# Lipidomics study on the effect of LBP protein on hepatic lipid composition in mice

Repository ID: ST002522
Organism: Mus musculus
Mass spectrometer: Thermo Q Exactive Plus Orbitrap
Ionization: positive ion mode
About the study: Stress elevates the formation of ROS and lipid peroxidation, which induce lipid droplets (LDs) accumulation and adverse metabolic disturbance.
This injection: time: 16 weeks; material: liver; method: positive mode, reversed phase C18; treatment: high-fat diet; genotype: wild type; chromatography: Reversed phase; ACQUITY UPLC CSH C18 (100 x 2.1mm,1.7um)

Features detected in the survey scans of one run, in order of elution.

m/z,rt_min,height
852.690,13.16,9.8e4
596.602,13.19,1.4e5
618.584,13.19,1.0e5
719.564,13.19,9.7e4
220.936,13.21,2.4e5
695.563,13.23,2.6e5
688.626,13.23,2.0e5
666.644,13.23,2.0e5
690.607,13.23,1.7e5
797.631,13.26,6.5e5
792.676,13.26,5.3e5
616.607,13.26,2.5e5
624.633,13.26,1.9e5
813.605,13.26,1.8e5
530.530,13.28,1.3e6
609.669,13.28,1.2e6
595.654,13.28,1.0e6
656.600,13.28,9.7e5
634.617,13.28,6.5e5
662.610,13.28,3.7e5
552.586,13.28,3.5e5
546.505,13.28,2.2e5
669.547,13.28,1.8e5
581.638,13.28,1.2e5
664.591,13.28,1.0e5
566.601,13.30,6.4e5
567.599,13.30,4.6e5
640.628,13.30,4.5e5
630.583,13.35,2.2e6
608.601,13.35,1.6e6
590.590,13.35,7.3e5
548.543,13.35,3.2e5
643.531,13.35,2.2e5
695.706,13.35,1.5e5
709.722,13.35,1.4e5
876.807,13.37,1.8e5
874.790,13.37,1.3e5
773.360,13.40,2.3e5
275.119,13.40,1.9e5
295.958,13.40,1.9e5
820.668,13.42,8.4e5
798.686,13.42,5.2e5
852.695,13.42,1.6e5
553.608,13.42,1.1e5
818.667,13.42,1.0e5
803.704,13.44,2.9e5
656.599,13.47,4.7e5
634.617,13.47,3.2e5
616.607,13.47,1.2e5
841.720,13.47,1.1e5
727.570,13.49,1.2e6
765.526,13.49,7.5e5
786.620,13.49,4.2e5
785.624,13.49,3.8e5
603.536,13.49,1.6e5
974.756,13.49,1.4e5
424.899,13.49,1.3e5
688.523,13.49,9.9e4
614.575,13.51,2.2e6
772.629,13.51,1.4e6
635.505,13.51,1.3e6
579.537,13.51,8.4e5
771.608,13.51,5.8e5
1216.072,13.51,2.6e5
269.227,13.51,1.8e5
894.700,13.54,1.6e5
690.607,13.54,1.3e5
773.278,13.54,1.1e5
573.903,13.54,1.1e5
666.607,13.56,2.5e6
905.674,13.56,1.2e6
687.538,13.56,7.2e5
605.553,13.56,6.7e5
853.660,13.56,5.2e5
694.638,13.56,3.7e5
838.188,13.56,3.7e5
203.923,13.56,3.6e5
1242.087,13.56,3.2e5
895.645,13.56,2.8e5
899.656,13.56,2.7e5
695.563,13.56,2.6e5
203.929,13.56,2.0e5
204.173,13.56,1.9e5
631.569,13.56,1.7e5
957.635,13.56,1.6e5
367.322,13.56,1.3e5
922.664,13.56,1.3e5
772.278,13.56,1.2e5
427.329,13.56,1.2e5
987.582,13.56,1.2e5
1035.634,13.56,1.1e5
963.633,13.56,1.0e5
1051.606,13.56,1.0e5
661.520,13.58,2.1e6
668.622,13.58,1.0e6
339.291,13.58,5.6e5
1268.102,13.58,4.6e5
973.662,13.58,3.6e5
713.534,13.58,2.6e5
915.628,13.58,2.4e5
935.654,13.58,2.4e5
623.564,13.58,1.9e5
1041.649,13.58,1.6e5
967.645,13.58,1.3e5
983.618,13.58,1.3e5
811.646,13.60,2.0e5
806.691,13.60,1.0e5
629.554,13.69,1.2e5
697.579,13.72,2.2e5
692.624,13.72,1.9e5
870.700,13.72,1.3e5
1369.391,13.76,2.9e5
687.538,13.76,2.2e5
671.566,13.79,1.2e6
686.589,13.79,9.9e5
666.608,13.79,8.5e5
735.738,13.79,5.6e5
749.754,13.79,5.6e5
706.686,13.79,3.1e5
692.670,13.79,3.1e5
707.685,13.79,2.8e5
738.602,13.79,1.8e5
694.639,13.79,1.1e5
676.625,13.81,1.6e5
654.643,13.83,2.3e5
770.633,13.83,2.1e5
1292.223,13.83,1.9e5
775.590,13.83,1.8e5
881.762,13.83,1.6e5
666.654,13.85,6.2e5
522.563,13.85,5.0e5
702.559,13.85,1.6e5
623.681,13.85,1.4e5
706.568,13.85,1.2e5
586.594,13.85,1.0e5
660.573,13.88,1.8e6
723.738,13.88,1.6e6
709.722,13.88,1.6e6
1266.207,13.88,1.4e6
680.670,13.88,6.1e5
681.668,13.88,5.1e5
712.587,13.88,5.0e5
695.705,13.88,2.1e5
667.677,13.88,1.8e5
774.556,13.88,1.4e5
834.684,13.92,1.6e6
933.275,13.92,1.4e6
812.702,13.92,1.0e6
948.290,13.92,5.4e5
947.291,13.92,3.4e5
817.720,13.95,3.5e5
911.733,13.95,1.0e5
670.615,13.99,1.0e6
648.634,13.99,6.7e5
626.595,13.99,4.5e5
630.623,13.99,2.5e5
648.579,14.01,1.2e5
413.268,14.04,3.0e5
656.587,14.04,1.5e5
661.543,14.04,1.2e5
288.923,14.06,6.2e5
768.675,14.06,4.0e5
304.896,14.06,3.1e5
682.603,14.06,1.8e5
356.911,14.06,1.5e5
524.461,14.08,1.8e6
525.466,14.08,1.0e6
829.722,14.08,9.4e5
876.805,14.08,5.1e5
773.631,14.08,4.8e5
874.790,14.08,2.9e5
563.425,14.08,2.4e5
547.452,14.08,2.2e5
687.558,14.08,1.6e5
659.563,14.08,1.6e5
851.702,14.08,1.4e5
214.173,14.08,1.4e5
651.368,14.08,1.3e5
268.221,14.08,1.1e5
713.574,14.08,1.1e5
563.446,14.08,1.1e5
708.618,14.08,9.8e4
213.165,14.10,1.1e6
201.165,14.10,6.9e5
227.181,14.10,3.9e5
799.647,14.10,3.5e5
1071.915,14.10,3.4e5
794.691,14.10,1.9e5
277.911,14.10,1.4e5
278.895,14.10,1.2e5
523.454,14.15,4.1e5
672.631,14.15,3.0e5
267.213,14.15,2.4e5
650.649,14.17,2.9e5
746.634,14.20,1.7e5
681.583,14.20,1.1e5
372.884,14.20,1.0e5
636.633,14.22,4.8e5
659.619,14.22,2.9e5
362.928,14.22,1.1e5
624.633,14.24,1.1e6
817.615,14.24,1.1e6
646.615,14.24,8.7e5
842.707,14.24,7.1e5
226.953,14.24,6.1e5
833.588,14.24,3.4e5
876.806,14.24,2.7e5
841.687,14.24,2.7e5
856.697,14.24,1.7e5
887.618,14.24,1.5e5
430.916,14.24,1.2e5
859.570,14.24,1.1e5
789.604,14.29,1.9e5
784.649,14.29,1.8e5
758.634,14.29,1.3e5
684.631,14.29,1.2e5
1443.411,14.31,2.1e5
301.142,14.31,2.1e5
668.659,14.33,3.9e5
690.641,14.33,3.2e5
909.720,14.36,2.4e5
904.765,14.36,2.0e5
440.871,14.36,1.0e5
637.701,14.38,1.6e6
618.622,14.38,1.4e6
623.685,14.38,1.3e6
558.561,14.38,9.5e5
594.633,14.38,4.9e5
674.589,14.38,3.9e5
580.617,14.38,3.7e5
737.754,14.38,3.7e5
595.631,14.38,3.4e5
494.532,14.38,2.5e5
723.738,14.38,2.5e5
574.536,14.38,1.5e5
680.671,14.38,1.3e5
609.670,14.38,1.2e5
694.687,14.38,1.1e5
695.684,14.38,9.7e4
696.618,14.45,1.2e5
482.957,14.47,5.4e5
722.634,14.47,2.7e5
727.590,14.47,2.5e5
964.905,14.47,1.6e5
605.552,14.49,2.0e5
642.607,14.52,9.8e5
607.570,14.52,5.2e5
663.537,14.52,5.0e5
699.594,14.52,3.4e5
694.639,14.52,2.4e5
670.635,14.52,1.3e5
715.549,14.52,1.2e5
631.567,14.54,1.4e5
843.737,14.54,1.4e5
877.809,14.54,1.1e5
673.578,14.59,1.5e6
668.623,14.59,8.5e5
689.552,14.59,2.7e5
1007.295,14.61,1.3e6
1022.310,14.61,5.9e5
1021.311,14.61,4.4e5
760.648,14.61,1.6e5
269.227,14.64,7.2e5
216.924,14.66,1.6e5
638.648,14.71,1.9e5
660.630,14.71,1.6e5
608.638,14.73,1.6e5
699.599,14.80,3.5e5
721.582,14.80,3.3e5
690.584,14.80,3.1e5
1518.427,14.80,2.1e5
695.541,14.80,1.7e5
711.515,14.80,1.2e5
718.620,14.80,1.0e5
709.700,14.82,2.6e5
800.720,14.82,1.4e5
786.704,14.82,1.1e5
710.634,14.82,1.1e5
632.638,14.84,2.7e6
751.769,14.84,7.2e5
688.604,14.84,6.5e5
737.753,14.84,6.3e5
708.702,14.84,3.4e5
694.686,14.84,2.8e5
740.618,14.84,1.8e5
736.649,14.87,3.0e5
741.603,14.87,2.3e5
366.200,14.89,1.1e5
906.780,14.91,4.5e5
911.735,14.91,3.2e5
762.664,14.91,1.0e5
854.682,14.94,1.4e6
853.686,14.94,1.0e6
684.618,14.94,2.0e5
441.300,14.94,1.9e5
535.381,14.94,1.8e5
509.365,14.94,1.4e5
932.795,14.94,1.4e5
609.456,14.94,9.8e4
839.670,14.96,2.1e6
882.737,14.96,1.0e6
896.752,14.96,7.1e5
868.722,14.96,4.7e5
203.161,14.96,3.0e5
204.400,14.96,2.6e5
467.318,14.96,2.3e5
713.554,14.96,2.2e5
645.491,14.96,2.1e5
203.412,14.96,1.9e5
603.444,14.96,1.8e5
788.679,14.96,1.8e5
577.428,14.96,1.8e5
1613.247,14.96,1.5e5
399.254,14.96,1.5e5
204.651,14.96,1.4e5
204.406,14.96,1.4e5
237.113,14.96,1.1e5
301.543,14.98,1.2e5
760.649,15.00,1.9e5
909.720,15.00,1.1e5
895.739,15.05,2.4e5
1464.997,15.07,1.5e5
686.647,15.10,3.1e5
664.664,15.10,2.1e5
552.492,15.12,6.1e5
652.664,15.12,4.6e5
674.646,15.12,3.8e5
685.440,15.12,9.9e4
1515.013,15.14,4.4e5
1519.966,15.14,2.2e5
647.508,15.14,1.6e5
1466.002,15.14,1.4e5
1082.315,15.17,1.3e6
1081.314,15.17,1.2e6
1096.329,15.17,6.2e5
1095.330,15.17,4.6e5
724.649,15.17,4.2e5
729.604,15.17,2.9e5
750.665,15.19,2.4e5
755.620,15.19,1.9e5
972.776,15.21,3.0e5
977.732,15.21,2.7e5
893.725,15.24,3.4e5
686.646,15.24,3.0e5
664.664,15.24,2.3e5
888.768,15.24,2.2e5
311.128,15.24,1.1e5
630.622,15.24,1.1e5
838.697,15.24,9.9e4
659.598,15.26,1.1e5
869.668,15.28,9.7e4
522.563,15.30,7.5e5
604.606,15.30,2.4e5
919.742,15.30,1.5e5
971.715,15.30,1.2e5
1491.016,15.33,5.0e5
623.507,15.33,2.2e5
675.594,15.33,1.5e5
1497.977,15.33,1.3e5
873.735,15.33,1.2e5
985.716,15.35,6.9e5
897.756,15.35,3.5e5
963.732,15.35,2.4e5
793.636,15.35,2.3e5
1469.942,15.35,1.2e5
1440.996,15.37,1.6e6
1445.951,15.37,7.6e5
573.490,15.37,6.7e5
980.760,15.37,5.1e5
972.776,15.37,2.7e5
913.752,15.37,2.4e5
1008.790,15.37,2.3e5
701.609,15.37,1.9e5
940.741,15.37,1.4e5
1007.773,15.37,1.1e5
1423.969,15.40,5.7e5
892.798,15.40,5.1e5
788.680,15.40,4.8e5
690.789,15.40,4.5e5
920.827,15.40,2.6e5
696.654,15.40,1.9e5
1496.046,15.42,1.5e6
882.736,15.42,1.5e6
1493.944,15.42,1.4e6
1487.936,15.42,8.2e5
916.743,15.42,7.9e5
867.730,15.42,7.3e5
840.711,15.42,6.8e5
908.795,15.42,6.5e5
814.695,15.42,5.3e5
966.759,15.42,4.9e5
1494.449,15.42,4.7e5
890.727,15.42,4.7e5
366.747,15.42,3.9e5
1509.914,15.42,3.6e5
1552.106,15.42,3.5e5
1503.906,15.42,3.5e5
366.998,15.42,3.4e5
617.517,15.42,3.2e5
936.823,15.42,3.1e5
